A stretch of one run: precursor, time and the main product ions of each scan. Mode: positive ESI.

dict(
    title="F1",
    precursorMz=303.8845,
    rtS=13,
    moz=[251.888,226.893,224.898,215.902,214.894,213.890,208.881,206.898,198.898,197.890,196.901,190.882,180.888,90.947],
    int=[142,999,180,313,220,279,493,186,346,269,144,198,374,313]
)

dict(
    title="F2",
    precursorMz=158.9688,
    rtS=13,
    moz=[146.963,135.950,131.974,130.963,125.962,118.940,113.962,112.953,107.950,97.008,90.947,81.035,80.061,74.941],
    int=[164,164,115,139,106,123,160,160,123,553,999,160,172,143]
)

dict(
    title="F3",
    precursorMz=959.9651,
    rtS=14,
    moz=[959.966,941.256,878.557,825.965,742.680,719.664,566.854,477.803,448.788,378.215,246.925,238.959,135.002,90.976],
    int=[999,137,137,151,148,134,137,141,137,141,172,137,134,250]
)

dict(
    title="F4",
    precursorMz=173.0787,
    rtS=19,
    moz=[160.988,159.966,153.951,149.935,136.955,134.060,128.945,122.962,120.981,118.942,115.974,90.946,86.955,84.960],
    int=[164,122,130,130,201,164,185,118,399,269,147,348,193,999]
)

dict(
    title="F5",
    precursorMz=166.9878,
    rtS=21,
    moz=[138.991,136.952,126.959,125.005,120.978,118.942,106.989,105.936,94.939,91.054,90.949,89.057,84.959,79.054],
    int=[263,84,84,80,215,80,122,90,103,100,84,103,999,122]
)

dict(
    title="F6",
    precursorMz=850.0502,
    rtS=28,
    moz=[850.059,809.007,807.996,693.979,675.978,563.980,543.959,495.974,451.953,359.941,319.943,246.919,245.939,236.965],
    int=[131,190,999,49,69,53,89,51,75,76,48,79,231,56]
)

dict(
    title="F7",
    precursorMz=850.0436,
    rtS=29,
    moz=[850.054,808.993,807.995,676.987,675.982,655.972,583.979,563.969,543.961,451.957,359.942,246.924,245.938,185.951],
    int=[135,253,999,133,250,93,81,192,196,83,84,158,93,90]
)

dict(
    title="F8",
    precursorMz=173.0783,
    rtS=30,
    moz=[173.079,154.983,154.944,146.973,132.905,128.071,126.943,120.982,119.019,102.968,89.938,86.944,85.947,84.960],
    int=[154,82,80,82,95,87,64,141,92,92,85,82,62,999]
)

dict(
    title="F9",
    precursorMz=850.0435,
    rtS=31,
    moz=[850.051,808.994,807.999,694.995,675.977,655.989,471.954,431.948,431.357,377.039,320.932,299.933,185.951,175.989],
    int=[74,175,999,64,245,62,58,70,60,57,57,56,58,60]
)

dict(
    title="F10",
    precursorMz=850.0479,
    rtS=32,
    moz=[850.053,809.004,808.005,543.966,471.967,415.013,337.948,299.924,247.935,246.924,245.932,228.973,175.990,92.029],
    int=[85,160,999,140,104,84,113,169,111,236,209,96,80,100]
)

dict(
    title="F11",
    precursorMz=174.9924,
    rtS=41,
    moz=[148.940,146.997,138.994,128.060,100.991,88.950,84.960],
    int=[135,249,170,109,144,153,999]
)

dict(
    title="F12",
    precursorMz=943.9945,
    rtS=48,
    moz=[903.306,889.631,677.990,552.683,529.810,473.132,467.215,448.307,434.914,426.878,171.111],
    int=[577,466,466,466,511,821,999,888,355,844,866]
)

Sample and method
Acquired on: maXis
Sample: run type: blank
Data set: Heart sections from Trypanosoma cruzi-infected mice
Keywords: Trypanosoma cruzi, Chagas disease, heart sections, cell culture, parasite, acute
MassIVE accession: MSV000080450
